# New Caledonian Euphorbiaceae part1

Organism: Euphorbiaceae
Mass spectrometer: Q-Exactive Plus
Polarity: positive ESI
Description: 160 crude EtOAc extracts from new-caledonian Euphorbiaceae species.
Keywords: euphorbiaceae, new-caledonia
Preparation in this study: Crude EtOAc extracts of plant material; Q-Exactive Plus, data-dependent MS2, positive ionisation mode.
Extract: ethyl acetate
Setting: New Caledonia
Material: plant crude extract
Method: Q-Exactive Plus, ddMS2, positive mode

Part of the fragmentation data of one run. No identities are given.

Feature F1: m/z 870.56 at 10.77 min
533.2542:999 593.2751:622 592.2672:377 459.2170:162 519.2379:89 531.2385:78 460.2237:71 532.2448:59 591.2587:44

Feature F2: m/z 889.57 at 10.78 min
593.2703:999 532.2424:972 592.2653:913 534.2582:763 533.2522:761 460.2215:681 520.2424:653 531.2391:552 461.2274:400 594.2749:392 519.2385:391 459.2166:354 521.2470:316 535.2620:247

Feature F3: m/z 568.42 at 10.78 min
205.1585:999 119.0857:596 95.0859:590 121.1013:577 191.1428:495 107.0857:464 135.0806:458 133.1011:446 81.0704:431 109.1013:416 69.0704:396 93.0703:378 145.1012:364 157.1009:364

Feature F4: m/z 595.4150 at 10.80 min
205.1584:999 95.0859:912 145.1012:909 119.0856:862 121.1011:829 81.0703:783 133.1011:690 157.1010:686 107.0856:651 135.1167:622 191.1427:583 123.1167:574 109.1012:572 69.0705:557

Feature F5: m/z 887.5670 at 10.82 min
531.2385:999 592.2665:948 533.2541:784 519.2382:619 459.2166:558 591.2591:506 460.2228:381 532.2429:344 593.2716:302 520.2437:259 549.2492:258 492.2509:216 534.2580:166 560.2405:133

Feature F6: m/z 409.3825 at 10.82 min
95.0857:999 109.1012:772 137.1322:632 81.0702:516 123.1167:355 121.1011:345 149.1322:273 135.1166:226 163.1478:184 107.0857:180 69.0704:155 191.1788:131 231.2100:122 203.1794:122

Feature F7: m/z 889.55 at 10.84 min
533.2147:999 593.2648:323 532.2421:316 592.2653:244 561.2115:242 460.2215:207 534.2433:192 520.2426:180 505.2214:177 517.2203:171 531.2388:160 487.2101:152 459.2167:146 594.2745:115

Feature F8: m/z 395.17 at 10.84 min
98.0965:999 311.1166:523 182.1536:163 312.1194:47 145.1010:41

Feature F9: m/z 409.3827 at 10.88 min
95.0858:999 137.1323:759 109.1013:752 81.0703:571 121.1012:417 123.1168:393 149.1322:269 135.1167:222 107.0857:211 163.1477:182 69.0704:128 161.1324:118 67.0547:105 133.1012:102

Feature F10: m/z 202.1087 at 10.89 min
161.0821:999 120.0558:197 202.1088:141 179.0923:84 162.0872:58 93.0451:56 121.0635:44

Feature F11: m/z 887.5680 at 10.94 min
827.5470:999 887.5679:856 593.2763:825 533.2554:719 459.2177:502 575.2658:429 828.5496:399 473.2339:380 592.2679:285 515.2445:268 460.2230:260 531.2387:224 809.5374:222 547.2733:213

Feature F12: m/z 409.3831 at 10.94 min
95.0859:999 137.1324:657 109.1015:630 81.0704:525 123.1170:332 121.1014:291 149.1325:244 135.1169:231 107.0858:195 163.1482:171 69.0704:154 133.1011:122 161.1324:116 191.1798:114

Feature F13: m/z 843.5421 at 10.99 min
503.2445:999 565.2450:336 521.2554:299 504.2478:225 566.2471:79 491.2068:73 522.2604:67 492.2133:63 537.2498:56 477.2635:48

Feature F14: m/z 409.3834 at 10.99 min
95.0858:999 109.1013:689 137.1322:541 81.0703:494 123.1168:385 135.1166:281 149.1322:274 121.1011:240 69.0704:173 107.0856:171 163.1480:138 231.2101:134 203.1789:125 191.1789:123

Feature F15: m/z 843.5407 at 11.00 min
503.2434:999 504.2465:534 521.2543:314 565.2433:305 566.2470:205 522.2582:155 492.2096:74 491.2062:70 505.2528:62 477.2655:60 537.2482:54 69.0703:43
